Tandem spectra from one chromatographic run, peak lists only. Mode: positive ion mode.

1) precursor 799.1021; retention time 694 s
big peaks, 40-100%:
411.0470,217.0176
mid-size peaks, 10-40%:
605.0754,799.1007
small peaks, 0-10%:
587.0648,393.0377

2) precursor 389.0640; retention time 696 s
big peaks, 40-100%:
195.0364
mid-size peaks, 10-40%:
116.9682,371.0546
small peaks, 0-10%:
389.0654,134.9787

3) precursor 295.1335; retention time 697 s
big peaks, 40-100%:
237.0832,195.0365,116.9683
small peaks, 0-10%:
134.9794,295.1357,152.9893

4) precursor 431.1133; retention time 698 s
big peaks, 40-100%:
237.0828,195.0358
mid-size peaks, 10-40%:
116.9679
small peaks, 0-10%:
431.1106,134.9787

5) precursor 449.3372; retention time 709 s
big peaks, 40-100%:
59.0628,195.0358
mid-size peaks, 10-40%:
254.9732,196.0396,369.3025,255.0949
small peaks, 0-10%:
368.3473,232.9907,197.0409,361.0304,238.9975,217.0224,116.9694,255.1141,254.0912,414.2858,255.0690,253.0868

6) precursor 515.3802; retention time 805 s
big peaks, 40-100%:
515.3833,455.0071
mid-size peaks, 10-40%:
238.9993,237.0817,195.0368,455.2243,59.0632,217.0169,457.1092
small peaks, 0-10%:
321.2390,345.0517,239.0866,321.1753,321.1455,455.0938,437.2139,116.9672,299.1125

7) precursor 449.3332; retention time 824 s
big peaks, 40-100%:
59.0628,195.0362
mid-size peaks, 10-40%:
254.9739,116.9686
small peaks, 0-10%:
232.9916,255.0619,196.0405,361.0316,197.0420,239.0031,254.0918,414.2713,255.0866,253.0926,391.0580,386.2030,345.2401,255.0988

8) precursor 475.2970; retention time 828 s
big peaks, 40-100%:
440.3238
mid-size peaks, 10-40%:
414.9604,363.1751,239.0885,419.2284,259.0627,307.1103,332.9602,251.0450,295.1932,195.0356,390.2291,354.2532,415.1850
small peaks, 0-10%:
313.2032,393.2942,355.2199,59.0639

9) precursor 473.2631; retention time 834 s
big peaks, 40-100%:
237.0826,195.0350,473.2654
mid-size peaks, 10-40%:
279.0921,116.9678,59.0630
small peaks, 0-10%:
412.9583,388.2156,134.9784,412.9881,456.2292,279.1564,217.0150,201.0469,413.1373,437.1674,410.1396,368.9885

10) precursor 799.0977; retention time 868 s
big peaks, 40-100%:
411.0459,217.0173
mid-size peaks, 10-40%:
605.0741,799.1031
small peaks, 0-10%:
587.0599,393.0359

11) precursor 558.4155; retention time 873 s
big peaks, 40-100%:
558.4207
mid-size peaks, 10-40%:
541.3959,523.4687
small peaks, 0-10%:
175.1320,117.0915,233.1741,364.2177,475.0170,291.2136,59.0509,498.1351,364.1887,388.2119,195.0356,217.0167

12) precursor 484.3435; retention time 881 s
big peaks, 40-100%:
484.3467,467.3247
mid-size peaks, 10-40%:
101.0611,422.1824
small peaks, 0-10%:
217.1423,424.1671,217.0218,159.1025,195.0371,117.0908,424.1995,87.0450,423.9510,341.9518,175.1333

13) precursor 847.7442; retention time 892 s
big peaks, 40-100%:
847.7516
mid-size peaks, 10-40%:
576.5033
small peaks, 0-10%:
550.4941,547.4539,59.0620,789.6260,574.5048,548.4847,576.5298,575.4980,562.5000,195.0406,653.4812,574.4861

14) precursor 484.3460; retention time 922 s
big peaks, 40-100%:
484.3440,467.3246
mid-size peaks, 10-40%:
101.0603,423.9545
small peaks, 0-10%:
467.4407,195.0360,217.1410,175.1325,424.1922,422.2034,467.3613,422.1769,290.1527,159.1006,404.1654,421.3068,323.2267,467.2661

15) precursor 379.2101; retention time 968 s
big peaks, 40-100%:
362.2546,326.2327,217.0173
mid-size peaks, 10-40%:
251.2005,344.2436,308.2221
small peaks, 0-10%:
233.1886,280.2272,215.1800,318.9653,76.0413,269.2106,319.0016,109.1022,275.0701,95.0862,258.9589,81.0711

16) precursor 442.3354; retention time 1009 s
big peaks, 40-100%:
442.3365,425.3122
mid-size peaks, 10-40%:
117.0911,175.1329
small peaks, 0-10%:
384.2373,59.0511,382.1965,233.1747,406.2160,59.0624,382.0212,425.2655,407.2409,251.1882,357.1430,357.1617,309.2267

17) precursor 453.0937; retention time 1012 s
big peaks, 40-100%:
259.0650
mid-size peaks, 10-40%:
453.0947,217.0175
small peaks, 0-10%:
332.9580

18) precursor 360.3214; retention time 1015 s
big peaks, 40-100%:
360.3237,163.0750
mid-size peaks, 10-40%:
105.0337,343.1531,324.2151,145.0497
small peaks, 0-10%:
342.2266,127.0389,325.1100,343.1022,318.9679,85.0304,217.0170,343.2310,249.1870,306.2059,325.2219,240.1617

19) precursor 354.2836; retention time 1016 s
big peaks, 40-100%:
354.2809,312.9756,337.2202,103.0766,175.1340
mid-size peaks, 10-40%:
59.0531,87.0439,252.0117,336.1765,273.2596,309.2317,149.1360,319.2658,336.2498,116.9699,232.9805,167.8511,293.9804

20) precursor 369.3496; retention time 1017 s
big peaks, 40-100%:
324.3294,309.0105
mid-size peaks, 10-40%:
369.3461,352.2374,327.0838,267.9874,102.0631,206.8948,310.9676
small peaks, 0-10%:
133.1028,250.9508,59.0643,352.3184,334.2897,306.1174,352.2045,149.1299,207.9010

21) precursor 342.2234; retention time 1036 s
big peaks, 40-100%:
324.2187,195.0364,301.0755
mid-size peaks, 10-40%:
301.1383,249.1877,116.9676,267.1959,260.0666,306.2088,325.1810,325.2276,130.1203
small peaks, 0-10%:
231.1702,59.0635,228.1241,95.0887,325.3091,307.1949

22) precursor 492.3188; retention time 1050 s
big peaks, 40-100%:
475.2979,363.1714,419.2335
mid-size peaks, 10-40%:
307.1108,492.3248,251.0474,407.2212
small peaks, 0-10%:
457.3252,434.2440,411.0935

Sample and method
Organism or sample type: Homo sapiens
Study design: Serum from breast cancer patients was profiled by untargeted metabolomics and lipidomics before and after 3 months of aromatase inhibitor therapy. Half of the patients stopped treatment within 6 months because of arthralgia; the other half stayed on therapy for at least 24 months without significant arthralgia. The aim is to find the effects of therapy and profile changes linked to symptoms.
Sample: treatment: before aromatase inhibitor therapy; clinical group: no significant arthralgia, stayed on therapy; method: positive mode; time: baseline; material: serum
Study: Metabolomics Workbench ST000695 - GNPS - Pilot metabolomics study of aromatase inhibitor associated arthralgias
